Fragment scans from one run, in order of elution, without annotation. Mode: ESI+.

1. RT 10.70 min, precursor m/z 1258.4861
Ion m/z | RelativeIntensity (%)
----- | -----
226.9509 | 22
430.9068 | 5
437.1833 | 5
723.4512 | 5
723.4916 | 22
724.4641 | 5
770.8387 | 7
782.3156 | 5
782.3810 | 5
782.4529 | 17
782.5637 | 100
783.4004 | 6
783.4891 | 15
783.5584 | 47
784.5121 | 9
784.5812 | 8
808.5392 | 8
808.5957 | 11
809.5689 | 8
809.6068 | 8
842.4845 | 5
850.5459 | 17
851.4503 | 7
851.5463 | 12
852.5720 | 5
986.5391 | 5

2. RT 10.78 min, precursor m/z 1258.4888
Ion m/z | RelativeIntensity (%)
----- | -----
146.9811 | 5
226.9530 | 12
362.9176 | 4
599.5104 | 6
600.4823 | 5
723.4100 | 5
723.4930 | 10
725.5255 | 5
754.0807 | 4
782.4055 | 4
782.5694 | 100
783.5782 | 41
784.4817 | 4
784.5605 | 7
785.5630 | 4
808.5717 | 7
809.5642 | 4
810.5897 | 4
848.5380 | 4
850.4734 | 9
850.5669 | 22
850.6447 | 5
851.4924 | 8
851.5598 | 11
918.5235 | 6
918.6176 | 4
986.5116 | 7

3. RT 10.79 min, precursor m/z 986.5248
Ion m/z | RelativeIntensity (%)
----- | -----
146.9834 | 26
164.9887 | 4
226.9459 | 5
577.5189 | 6
578.5259 | 4
599.5046 | 15
600.5081 | 11
601.5173 | 2
722.4784 | 2
723.2859 | 2
723.4897 | 35
724.4083 | 5
724.4980 | 15
725.4891 | 4
780.5562 | 3
782.3592 | 4
782.5676 | 100
783.5682 | 43
784.5776 | 16
850.5519 | 6
850.6741 | 3
851.6697 | 2

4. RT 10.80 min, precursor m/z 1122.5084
Ion m/z | RelativeIntensity (%)
----- | -----
146.9829 | 9
226.9488 | 10
294.8911 | 3
362.9188 | 7
430.9058 | 5
577.5181 | 4
599.4561 | 4
599.5000 | 9
723.5035 | 17
724.4311 | 3
724.4955 | 10
725.4407 | 4
725.4927 | 3
725.5689 | 3
749.5258 | 3
782.2628 | 3
782.3716 | 4
782.4403 | 6
782.5645 | 100
783.4069 | 3
783.5696 | 55
784.5701 | 16
785.5501 | 5
808.5771 | 5
809.5851 | 5
850.5407 | 8
851.5245 | 8
852.5793 | 2

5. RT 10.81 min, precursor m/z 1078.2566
Ion m/z | RelativeIntensity (%)
----- | -----
146.9851 | 14
158.9628 | 6
226.9542 | 46
357.0703 | 10
362.9216 | 13
373.0861 | 9
420.8814 | 6
430.9073 | 7
464.9143 | 6
571.0485 | 7
578.4973 | 7
599.4775 | 8
723.4882 | 17
724.4777 | 7
725.4945 | 12
726.5474 | 6
750.5177 | 7
782.4329 | 8
782.5667 | 53
783.5081 | 6
783.5809 | 20
784.5835 | 8
808.5729 | 31
809.4755 | 6
809.5493 | 14
809.5855 | 20
825.5729 | 6
1078.2648 | 100

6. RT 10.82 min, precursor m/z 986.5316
Ion m/z | RelativeIntensity (%)
----- | -----
146.9535 | 2
146.9829 | 26
164.9970 | 2
226.9526 | 6
577.5121 | 8
578.5224 | 4
599.4919 | 15
600.5067 | 9
723.4227 | 8
723.4946 | 35
724.4930 | 13
725.4690 | 3
725.5288 | 4
780.5466 | 4
781.5216 | 2
782.2602 | 2
782.3843 | 4
782.5630 | 100
783.4094 | 3
783.5692 | 46
784.5753 | 14
785.5654 | 2
850.5541 | 8
850.6693 | 4
851.6877 | 3

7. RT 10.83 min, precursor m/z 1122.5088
Ion m/z | RelativeIntensity (%)
----- | -----
146.9803 | 7
184.0753 | 2
226.9507 | 12
362.9283 | 3
599.4498 | 3
599.5093 | 6
600.4688 | 4
600.5097 | 3
723.4648 | 9
724.4044 | 3
724.4905 | 8
726.5799 | 3
780.5649 | 4
781.5341 | 3
782.4073 | 6
782.5668 | 100
783.3574 | 2
783.5696 | 64
784.5328 | 12
785.5156 | 2
785.5900 | 3
794.5663 | 2
808.5895 | 5
850.5492 | 13
851.4919 | 3
851.5440 | 10
852.4954 | 3
918.5660 | 3

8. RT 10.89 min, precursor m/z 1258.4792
Ion m/z | RelativeIntensity (%)
----- | -----
146.9781 | 6
474.9047 | 5
599.5100 | 6
723.4581 | 5
723.5120 | 9
781.2728 | 5
781.5651 | 6
782.5638 | 100
783.4830 | 13
783.5521 | 45
784.5509 | 11
784.6133 | 8
785.5723 | 11
808.5761 | 10
809.5930 | 5
849.5388 | 5
850.5574 | 33
851.4783 | 7
851.5663 | 10
852.5562 | 6
868.9254 | 5
919.5870 | 5

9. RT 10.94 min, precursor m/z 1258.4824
Ion m/z | RelativeIntensity (%)
----- | -----
146.9854 | 11
362.9283 | 11
430.9125 | 5
599.4703 | 5
600.4896 | 8
713.1872 | 5
723.4906 | 14
724.5037 | 5
725.5158 | 5
780.5562 | 5
782.4434 | 12
782.5701 | 100
783.3412 | 6
783.5751 | 41
784.5679 | 10
808.5706 | 10
841.5540 | 5
850.0961 | 5
850.4352 | 5
850.5648 | 23
851.5622 | 16
918.5660 | 8

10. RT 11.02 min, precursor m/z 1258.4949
Ion m/z | RelativeIntensity (%)
----- | -----
226.9494 | 8
362.9221 | 7
430.9221 | 5
469.3266 | 5
498.8626 | 5
498.9051 | 5
599.5167 | 7
723.4874 | 16
724.5107 | 5
725.5735 | 5
780.5746 | 5
782.5627 | 100
783.3472 | 7
783.4609 | 6
783.5670 | 53
784.5738 | 22
785.4952 | 6
785.5797 | 7
794.5591 | 5
806.5303 | 5
808.5905 | 6
809.5562 | 10
850.5610 | 33
850.6550 | 7
851.3312 | 5
851.4788 | 8
851.5512 | 14
852.5327 | 7

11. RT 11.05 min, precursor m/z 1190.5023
Ion m/z | RelativeIntensity (%)
----- | -----
226.9518 | 9
420.8588 | 4
430.8244 | 5
719.7330 | 4
723.5084 | 6
780.5563 | 5
782.3546 | 8
782.5626 | 100
783.2693 | 4
783.4052 | 4
783.5813 | 40
784.5466 | 11
784.5806 | 20
808.5828 | 17
850.4250 | 5
850.5494 | 40
851.4271 | 9
851.5485 | 22
851.6861 | 6
852.5211 | 9
918.3591 | 5
918.4804 | 4
918.5193 | 7
918.5981 | 7
919.5553 | 10
1054.4655 | 7
1054.5114 | 7
1055.5181 | 5

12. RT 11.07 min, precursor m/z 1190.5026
Ion m/z | RelativeIntensity (%)
----- | -----
146.9888 | 5
158.9646 | 3
226.9497 | 4
239.2376 | 3
362.9384 | 3
723.1863 | 3
723.4917 | 8
724.4220 | 6
724.5004 | 4
725.3346 | 3
725.5542 | 3
780.5574 | 3
782.1385 | 3
782.3945 | 4
782.5654 | 100
783.5703 | 42
784.4938 | 3
784.5641 | 12
785.5859 | 3
800.3959 | 3
808.6033 | 4
809.5560 | 5
850.5403 | 18
851.5589 | 10
851.6194 | 5
918.5515 | 5
919.5304 | 4
1054.5482 | 4

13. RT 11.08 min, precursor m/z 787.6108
Ion m/z | RelativeIntensity (%)
----- | -----
146.9835 | 36
147.9856 | 6
158.9666 | 2
184.0744 | 100
185.0790 | 7
226.9589 | 5
577.5076 | 3
578.5241 | 5
579.5221 | 5
600.5095 | 11
601.5154 | 8
724.4421 | 3
724.5020 | 6
725.4940 | 8
726.5094 | 2
782.5813 | 3
783.5679 | 6
784.5115 | 2
784.5703 | 8
785.5427 | 2
785.5829 | 3

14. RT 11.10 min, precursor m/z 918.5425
Ion m/z | RelativeIntensity (%)
----- | -----
146.9834 | 49
158.9648 | 2
164.9930 | 2
188.0138 | 2
226.9510 | 9
467.2516 | 3
500.3087 | 2
577.5163 | 16
578.5202 | 6
599.4026 | 4
599.5034 | 40
600.4023 | 2
600.5077 | 13
723.4920 | 44
724.5013 | 22
725.5063 | 6
780.5587 | 4
782.5676 | 100
783.4515 | 5
783.5724 | 48
784.5035 | 4
784.5763 | 16
785.5837 | 3
850.5687 | 3
850.6763 | 6
851.5679 | 2
851.6836 | 4
852.6912 | 2

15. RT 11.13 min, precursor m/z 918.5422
Ion m/z | RelativeIntensity (%)
----- | -----
146.9837 | 65
164.9940 | 4
226.9501 | 5
577.4319 | 2
577.5215 | 14
578.5207 | 6
579.5250 | 3
599.4020 | 5
599.5005 | 33
600.5014 | 16
601.4927 | 5
721.4602 | 2
723.3604 | 2
723.4953 | 39
724.3326 | 2
724.5026 | 17
725.5134 | 6
780.5720 | 3
781.5215 | 2
781.5499 | 3
782.3453 | 4
782.3857 | 5
782.5690 | 100
783.4510 | 3
783.5771 | 47
784.4564 | 2
784.5652 | 12
850.6688 | 4

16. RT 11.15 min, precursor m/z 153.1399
Ion m/z | RelativeIntensity (%)
----- | -----
96.0799 | 8
98.0924 | 5
109.0552 | 5
110.0801 | 5
125.1100 | 12
153.1379 | 100

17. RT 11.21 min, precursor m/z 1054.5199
Ion m/z | RelativeIntensity (%)
----- | -----
146.9797 | 2
226.9429 | 3
239.0985 | 3
355.0443 | 2
362.9219 | 3
599.4867 | 3
723.4861 | 7
724.4227 | 2
724.4745 | 4
780.4818 | 3
780.5360 | 3
782.3006 | 2
782.3880 | 7
782.5611 | 100
783.4394 | 5
783.5633 | 42
784.5820 | 9
850.5515 | 22
851.5521 | 6
852.5555 | 4
918.4973 | 4
918.5613 | 4
919.5087 | 3
920.5701 | 2

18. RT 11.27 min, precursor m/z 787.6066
Ion m/z | RelativeIntensity (%)
----- | -----
146.9839 | 31
147.9867 | 3
148.9903 | 3
184.0744 | 100
185.0779 | 9
226.9554 | 5
578.5269 | 5
579.5326 | 4
599.4965 | 4
600.4757 | 7
600.5099 | 12
601.5007 | 5
602.5115 | 3
724.4919 | 9
725.4719 | 6
726.5195 | 2
783.5682 | 7
784.5552 | 3
784.5914 | 3
785.5829 | 3

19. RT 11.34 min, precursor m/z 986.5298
Ion m/z | RelativeIntensity (%)
----- | -----
146.9818 | 22
158.9619 | 3
226.9530 | 5
362.9280 | 3
577.5190 | 9
578.5144 | 4
599.4968 | 20
600.5034 | 6
723.3705 | 3
723.4944 | 37
724.3555 | 4
724.4974 | 15
725.4977 | 4
780.5540 | 3
782.3070 | 2
782.3837 | 6
782.5676 | 100
783.3466 | 2
783.4546 | 9
783.5634 | 44
784.5804 | 12
785.5647 | 3
850.4908 | 2
850.5435 | 8
851.5696 | 2

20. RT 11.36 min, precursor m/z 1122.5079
Ion m/z | RelativeIntensity (%)
----- | -----
146.9698 | 3
146.9850 | 4
226.9557 | 7
362.9238 | 3
599.4976 | 7
600.4951 | 4
670.6151 | 2
723.4416 | 7
723.4905 | 12
724.4042 | 3
724.4587 | 3
724.5025 | 5
725.5602 | 3
780.5414 | 4
781.5438 | 4
782.5654 | 100
783.4261 | 6
783.5721 | 47
784.5154 | 5
784.5629 | 8
785.5756 | 2
808.5474 | 4
808.5925 | 3
809.5974 | 2
850.5549 | 20
851.5648 | 9
852.5507 | 3
858.9260 | 2

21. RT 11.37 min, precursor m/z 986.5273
Ion m/z | RelativeIntensity (%)
----- | -----
146.9825 | 16
158.9656 | 2
226.9551 | 4
577.4930 | 5
577.5196 | 5
578.5177 | 4
599.5027 | 16
600.5002 | 8
601.5032 | 2
723.3230 | 2
723.3842 | 4
723.4977 | 22
724.4960 | 9
725.4684 | 3
782.3456 | 4
782.5628 | 100
783.3542 | 3
783.5701 | 44
784.4596 | 2
784.5671 | 12
785.5631 | 4
850.5416 | 7
850.6814 | 2

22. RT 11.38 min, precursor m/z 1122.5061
Ion m/z | RelativeIntensity (%)
----- | -----
146.9669 | 4
294.9323 | 5
498.8714 | 6
540.8774 | 4
651.8297 | 4
723.4785 | 8
723.5169 | 12
724.5002 | 5
725.5304 | 7
780.5259 | 6
780.5707 | 7
782.4266 | 10
782.5625 | 100
783.5061 | 28
783.5604 | 66
784.4424 | 6
784.5745 | 25
785.5904 | 4
808.5759 | 5
848.5700 | 6
849.5580 | 4
850.5519 | 48
851.5343 | 17
851.5659 | 19
852.5553 | 10
918.5408 | 5
919.5513 | 9
986.5298 | 5

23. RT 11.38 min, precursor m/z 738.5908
Ion m/z | RelativeIntensity (%)
----- | -----
115.9523 | 5
135.0028 | 10
158.9640 | 6
184.0714 | 9
226.9467 | 23
270.9765 | 8
670.4739 | 11
670.5257 | 17
670.6028 | 100
671.6180 | 70
672.6226 | 20

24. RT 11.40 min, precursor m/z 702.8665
Ion m/z | RelativeIntensity (%)
----- | -----
104.1129 | 4
125.0027 | 4
158.9610 | 22
180.1461 | 3
184.0164 | 6
184.0746 | 97
185.0473 | 5
185.0776 | 7
195.1078 | 3
226.8882 | 4
226.9519 | 100
227.9677 | 3
362.9299 | 10
430.9099 | 5
483.3168 | 3
699.5148 | 4
700.6070 | 3
701.3553 | 3

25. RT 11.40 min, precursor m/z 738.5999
Ion m/z | RelativeIntensity (%)
----- | -----
109.1005 | 3
113.0984 | 4
129.9992 | 4
184.0711 | 9
221.1544 | 4
226.9539 | 15
287.1555 | 4
331.1854 | 5
670.4929 | 6
670.6061 | 100
671.4940 | 5
671.6097 | 50
672.4952 | 4
672.5823 | 10
672.6226 | 11
673.5809 | 4
695.5432 | 4
735.5725 | 4

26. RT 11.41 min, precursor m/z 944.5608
Ion m/z | RelativeIntensity (%)
----- | -----
146.9795 | 26
158.9641 | 22
159.9695 | 6
226.9162 | 11
226.9528 | 100
227.9497 | 8
294.9373 | 17
430.9284 | 5
431.9099 | 4
580.9951 | 4
603.5384 | 6
604.5319 | 5
625.4958 | 15
626.5162 | 7
627.5375 | 6
670.5648 | 9
670.6031 | 8
671.6318 | 8
723.5000 | 5
749.4535 | 10
749.5176 | 16
750.5339 | 8
782.5276 | 7
782.5897 | 9
783.5848 | 14
808.5836 | 39
809.5851 | 11
810.5708 | 6

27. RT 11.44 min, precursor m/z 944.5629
Ion m/z | RelativeIntensity (%)
----- | -----
146.9819 | 22
158.9669 | 21
184.0678 | 6
226.9527 | 100
227.9521 | 5
270.9811 | 3
294.9462 | 8
498.8662 | 4
526.1144 | 3
599.4943 | 3
603.5425 | 5
625.4763 | 7
625.5215 | 9
626.5193 | 5
670.6036 | 17
671.6373 | 13
723.4908 | 7
749.4951 | 9
750.4512 | 4
751.5032 | 3
782.5699 | 5
783.5771 | 3
807.5632 | 3
808.5378 | 12
808.5875 | 31
809.5697 | 17
810.6107 | 4
942.7454 | 4

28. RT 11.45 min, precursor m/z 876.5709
Ion m/z | RelativeIntensity (%)
----- | -----
146.9837 | 60
158.9083 | 7
158.9669 | 81
164.9953 | 5
226.9528 | 100
227.9578 | 5
228.9541 | 5
430.9122 | 11
603.5247 | 9
604.5242 | 6
625.5001 | 19
626.4590 | 6
626.5209 | 9
627.5058 | 6
670.6071 | 18
671.5961 | 9
672.5746 | 6
747.4765 | 5
749.5117 | 41
750.4551 | 9
750.5121 | 17
751.5159 | 8
782.5825 | 6
806.5620 | 5
808.5895 | 51
809.5916 | 20
810.5813 | 14
874.6031 | 5

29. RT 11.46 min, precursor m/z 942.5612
Ion m/z | RelativeIntensity (%)
----- | -----
140.9558 | 2
146.9814 | 12
158.9660 | 24
216.9248 | 2
226.9529 | 100
227.9565 | 4
228.9170 | 3
294.9330 | 18
317.0159 | 3
430.9019 | 3
464.9259 | 3
604.5327 | 4
623.5090 | 4
625.5183 | 5
626.4993 | 4
670.5991 | 20
671.6177 | 18
723.4161 | 3
725.5119 | 3
749.3801 | 3
749.4432 | 6
749.5018 | 10
750.4756 | 3
782.5652 | 5
808.5764 | 22
809.5767 | 10
812.3593 | 3

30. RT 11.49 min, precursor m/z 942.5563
Ion m/z | RelativeIntensity (%)
----- | -----
146.9811 | 9
158.9645 | 27
206.0890 | 2
226.8976 | 6
226.9503 | 100
227.9563 | 6
270.9803 | 2
294.9385 | 7
404.8442 | 2
623.4976 | 2
625.4570 | 5
625.5062 | 9
626.5035 | 3
644.5535 | 3
670.5004 | 3
670.6030 | 11
671.6205 | 12
723.5046 | 2
749.4361 | 3
749.5058 | 5
749.5518 | 3
750.5120 | 3
782.5766 | 2
783.5617 | 5
808.5816 | 12
809.4673 | 2
809.5709 | 5
810.5902 | 2

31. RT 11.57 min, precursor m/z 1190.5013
Ion m/z | RelativeIntensity (%)
----- | -----
146.9844 | 11
158.9584 | 6
226.9407 | 9
362.9294 | 14
404.9156 | 5
430.9146 | 11
437.1753 | 6
498.9086 | 8
599.5135 | 10
670.6260 | 7
723.4032 | 6
723.4954 | 15
724.4929 | 8
780.5584 | 5
782.4520 | 7
782.5652 | 100
783.4207 | 5
783.4750 | 11
783.5760 | 58
784.5038 | 5
784.5522 | 7
784.5822 | 8
808.5947 | 18
850.5490 | 19
851.4683 | 5
851.5211 | 11
851.5753 | 8
918.5598 | 7

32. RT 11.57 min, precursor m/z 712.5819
Ion m/z | RelativeIntensity (%)
----- | -----
184.9853 | 5
215.0810 | 5
226.9488 | 12
270.9675 | 7
295.0495 | 5
319.2521 | 5
342.1946 | 5
546.5319 | 5
644.4861 | 13
644.5961 | 100
645.4981 | 5
645.5977 | 46
645.6942 | 5
646.5964 | 9

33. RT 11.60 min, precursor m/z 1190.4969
Ion m/z | RelativeIntensity (%)
----- | -----
174.9546 | 4
226.9504 | 16
355.0493 | 5
362.9282 | 16
430.9159 | 10
599.4920 | 5
600.4929 | 4
723.4472 | 7
723.4908 | 7
727.5673 | 4
749.5089 | 5
782.4230 | 9
782.5627 | 100
783.5659 | 37
784.5730 | 13
785.5809 | 7
808.5886 | 8
809.5751 | 4
850.4221 | 5
850.4754 | 4
850.5420 | 15
851.5392 | 10
852.5093 | 4
889.5443 | 4
918.4909 | 5
918.5359 | 7
919.5296 | 6
998.7527 | 4

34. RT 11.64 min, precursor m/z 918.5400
Ion m/z | RelativeIntensity (%)
----- | -----
146.9833 | 45
158.9621 | 6
164.9955 | 3
226.9534 | 12
239.2403 | 2
265.2549 | 2
577.4448 | 3
577.5134 | 12
578.5239 | 5
599.4155 | 5
599.4976 | 27
600.4909 | 12
601.4980 | 5
602.5074 | 3
723.4048 | 6
723.4926 | 37
724.4966 | 17
725.5146 | 4
780.5471 | 4
782.3549 | 3
782.4361 | 7
782.5648 | 100
783.2815 | 2
783.4230 | 4
783.5650 | 47
784.5002 | 3
784.5634 | 12
785.5775 | 2

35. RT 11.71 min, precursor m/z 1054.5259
Ion m/z | RelativeIntensity (%)
----- | -----
146.9630 | 3
146.9844 | 19
226.9523 | 11
270.9769 | 3
362.9213 | 3
379.9188 | 2
577.5247 | 7
578.5251 | 2
579.5134 | 2
599.5063 | 21
600.4948 | 7
723.4969 | 24
724.4976 | 8
725.4742 | 3
780.5193 | 3
780.5514 | 4
782.3457 | 3
782.5652 | 100
783.4033 | 3
783.4565 | 4
783.5728 | 60
784.5599 | 10
785.5852 | 4
808.5782 | 3
850.5648 | 10
851.5573 | 3
851.5987 | 3
852.5289 | 2

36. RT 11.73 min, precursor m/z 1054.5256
Ion m/z | RelativeIntensity (%)
----- | -----
146.9868 | 9
158.9703 | 3
226.9084 | 2
226.9506 | 10
294.9482 | 3
311.0087 | 3
362.9286 | 5
437.2058 | 2
577.5240 | 8
599.4981 | 11
600.5128 | 5
723.4021 | 4
723.4951 | 29
724.4102 | 3
724.4632 | 3
724.5049 | 8
725.5394 | 2
782.3522 | 2
782.4495 | 9
782.5666 | 100
783.3920 | 2
783.5707 | 50
784.5767 | 13
785.5769 | 4
850.4944 | 3
850.5477 | 6
851.5737 | 4
918.5555 | 3

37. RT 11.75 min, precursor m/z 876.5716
Ion m/z | RelativeIntensity (%)
----- | -----
146.9828 | 100
158.9663 | 42
226.9500 | 86
292.2038 | 7
298.1641 | 10
328.0215 | 6
362.9267 | 9
431.9144 | 6
603.5380 | 15
604.5365 | 12
605.5262 | 9
625.4243 | 12
625.5131 | 46
626.4614 | 15
626.5233 | 16
627.5074 | 8
627.5347 | 9
747.4998 | 8
749.3961 | 12
749.5076 | 42
750.5186 | 21
808.4468 | 9
808.5654 | 55
809.5367 | 15
809.5817 | 48
810.5151 | 14
810.5969 | 14
874.6990 | 7

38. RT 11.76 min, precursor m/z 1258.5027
Ion m/z | RelativeIntensity (%)
----- | -----
172.0331 | 5
226.9577 | 5
294.9437 | 4
599.4927 | 7
719.7328 | 5
723.4709 | 6
749.4962 | 4
780.4800 | 4
780.5480 | 5
782.3442 | 6
782.5634 | 100
783.5781 | 45
784.4721 | 8
784.5328 | 11
808.5784 | 14
850.5302 | 23
851.5312 | 5
851.5715 | 10
852.5486 | 8
876.5773 | 5
918.5241 | 7
918.6106 | 5
919.5626 | 6

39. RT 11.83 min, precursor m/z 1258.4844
Ion m/z | RelativeIntensity (%)
----- | -----
146.9851 | 5
226.9486 | 12
362.9301 | 4
430.9102 | 8
467.1948 | 4
474.9466 | 4
566.8881 | 4
625.5202 | 4
723.3826 | 6
723.4836 | 20
724.4869 | 10
780.5707 | 5
782.3967 | 10
782.5595 | 100
782.7066 | 4
783.5698 | 48
784.5701 | 9
808.5545 | 7
808.5959 | 7
809.6012 | 5
850.5451 | 21
851.5478 | 7
851.5762 | 7
852.5640 | 5
918.4930 | 7
1055.6649 | 4

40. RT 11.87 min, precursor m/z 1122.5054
Ion m/z | RelativeIntensity (%)
----- | -----
146.9455 | 3
146.9803 | 7
184.0749 | 2
226.9513 | 3
599.4805 | 7
723.3854 | 4
723.4756 | 17
724.4926 | 6
725.5558 | 4
770.8619 | 4
780.4759 | 3
780.5299 | 4
781.5554 | 3
782.4068 | 6
782.5702 | 100
783.3722 | 3
783.4702 | 10
783.5676 | 44
784.4936 | 3
784.5617 | 14
785.5731 | 5
808.5859 | 7
850.2320 | 3
850.5435 | 16
851.5259 | 7
852.4614 | 3
852.6944 | 3
918.5344 | 3

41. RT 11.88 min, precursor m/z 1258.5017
Ion m/z | RelativeIntensity (%)
----- | -----
226.9575 | 21
362.9169 | 5
599.4995 | 7
644.0814 | 5
723.4987 | 14
724.4908 | 10
782.2697 | 5
782.4506 | 18
782.5673 | 100
783.4180 | 5
783.4700 | 12
783.5626 | 51
784.5825 | 20
785.6026 | 5
808.5641 | 7
810.5652 | 5
850.5361 | 27
851.5670 | 15
852.5378 | 6
918.5568 | 11
919.3132 | 5
1122.4550 | 6
1123.4829 | 5

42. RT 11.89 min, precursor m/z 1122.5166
Ion m/z | RelativeIntensity (%)
----- | -----
146.9864 | 9
158.9625 | 5
226.9534 | 12
362.9249 | 3
599.4656 | 4
599.5058 | 6
600.5071 | 6
723.5004 | 21
724.4927 | 7
749.5102 | 5
780.5043 | 2
780.5621 | 5
782.4008 | 7
782.5687 | 100
783.4287 | 5
783.5791 | 54
784.5657 | 18
785.5568 | 2
786.5907 | 2
808.4869 | 3
808.5710 | 4
850.4249 | 3
850.4811 | 10
850.5674 | 11
851.5585 | 11
852.5416 | 4
987.5175 | 3

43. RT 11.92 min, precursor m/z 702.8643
Ion m/z | RelativeIntensity (%)
----- | -----
158.9665 | 17
184.0744 | 60
185.0711 | 5
209.1174 | 4
226.9507 | 100
227.9520 | 5
294.9323 | 2
296.9456 | 3
299.1951 | 3
362.8985 | 3
362.9406 | 2
430.9034 | 3
699.6066 | 5
700.6234 | 5

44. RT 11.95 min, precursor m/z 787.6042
Ion m/z | RelativeIntensity (%)
----- | -----
146.9828 | 36
147.9894 | 3
184.0730 | 100
185.0762 | 6
186.0731 | 2
226.9512 | 6
239.2424 | 2
577.5191 | 2
578.5159 | 7
579.5264 | 4
599.5037 | 2
600.4572 | 3
600.5087 | 14
601.4989 | 7
724.4937 | 8
725.4978 | 5
783.5591 | 4
784.5750 | 5
787.5944 | 3

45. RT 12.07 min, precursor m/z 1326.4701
Ion m/z | RelativeIntensity (%)
----- | -----
226.9583 | 7
556.8498 | 11
599.5062 | 6
723.4996 | 8
782.3463 | 7
782.5637 | 100
783.4265 | 7
783.5762 | 48
784.5469 | 11
808.5289 | 7
808.5822 | 8
809.5980 | 8
850.4299 | 7
850.5620 | 30
851.4819 | 8
852.5710 | 8
918.5377 | 14
920.5316 | 7
923.8259 | 5
974.8820 | 6

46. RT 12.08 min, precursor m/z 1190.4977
Ion m/z | RelativeIntensity (%)
----- | -----
146.9796 | 7
200.9564 | 5
226.9505 | 7
270.9719 | 3
362.9376 | 5
430.8960 | 3
625.5222 | 4
723.5110 | 14
724.4966 | 6
725.4916 | 4
725.5541 | 5
782.2464 | 3
782.4321 | 5
782.5723 | 100
783.4200 | 3
783.5695 | 51
784.5233 | 6
784.5797 | 12
785.5651 | 3
808.5836 | 13
809.5951 | 4
850.4926 | 10
850.5567 | 19
851.5511 | 8
851.5751 | 10
852.5339 | 4
918.5476 | 5
919.5577 | 6

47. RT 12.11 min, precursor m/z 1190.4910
Ion m/z | RelativeIntensity (%)
----- | -----
226.9487 | 6
430.9116 | 3
723.4999 | 6
726.5624 | 5
782.4355 | 13
782.5689 | 100
783.3932 | 4
783.4386 | 4
783.5714 | 45
784.4412 | 5
784.5490 | 9
784.5854 | 8
785.6007 | 5
808.5810 | 16
809.5710 | 6
850.5035 | 12
850.5605 | 36
851.5678 | 16
852.5753 | 3
868.5624 | 4
918.4916 | 5
918.5466 | 12
919.5509 | 4
986.5217 | 8
987.4888 | 3
1054.4984 | 5
1055.5219 | 3
1056.4736 | 4

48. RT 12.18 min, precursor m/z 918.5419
Ion m/z | RelativeIntensity (%)
----- | -----
146.9830 | 43
164.9964 | 2
184.0755 | 5
467.2545 | 2
560.2533 | 3
577.5211 | 15
578.4531 | 2
578.5120 | 7
599.4003 | 3
599.4958 | 36
600.4349 | 3
600.4961 | 16
601.4975 | 3
723.2949 | 3
723.3672 | 4
723.4905 | 40
724.4045 | 3
724.4953 | 16
725.5057 | 7
780.5599 | 3
782.4058 | 4
782.5637 | 100
783.4366 | 4
783.5661 | 49
784.5733 | 15
850.5643 | 2

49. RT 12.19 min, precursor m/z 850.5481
Ion m/z | RelativeIntensity (%)
----- | -----
146.9822 | 49
164.9924 | 3
467.2525 | 2
577.5107 | 22
578.5181 | 8
579.5189 | 2
599.4952 | 40
600.5022 | 17
601.5019 | 4
723.4894 | 47
724.4899 | 18
725.4972 | 5
780.5518 | 2
782.5599 | 100
783.5635 | 46
784.5693 | 14
785.5677 | 2

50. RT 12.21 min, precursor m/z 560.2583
Ion m/z | RelativeIntensity (%)
----- | -----
158.9628 | 2
200.9501 | 1
216.9206 | 1
218.9020 | 1
218.9217 | 1
226.9510 | 1
542.2656 | 1
558.2344 | 1
560.2588 | 100

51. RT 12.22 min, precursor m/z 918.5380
Ion m/z | RelativeIntensity (%)
----- | -----
146.9832 | 55
158.9619 | 2
164.9927 | 4
226.9490 | 10
362.9281 | 2
467.2518 | 3
560.2592 | 5
561.2574 | 2
577.5184 | 12
578.5132 | 6
599.4995 | 34
600.5072 | 14
601.5068 | 3
666.4808 | 3
723.4886 | 44
724.3958 | 3
724.4917 | 20
725.4764 | 3
725.5108 | 4
725.5606 | 4
780.4716 | 2
780.5473 | 4
782.5646 | 100
783.3652 | 2
783.5692 | 52
784.4722 | 3
784.5651 | 11
850.5090 | 2

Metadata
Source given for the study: animalia
Mass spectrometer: maXis
Preparation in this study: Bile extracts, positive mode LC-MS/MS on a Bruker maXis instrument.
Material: bile
Method: positive mode LC-MS/MS, maXis
Data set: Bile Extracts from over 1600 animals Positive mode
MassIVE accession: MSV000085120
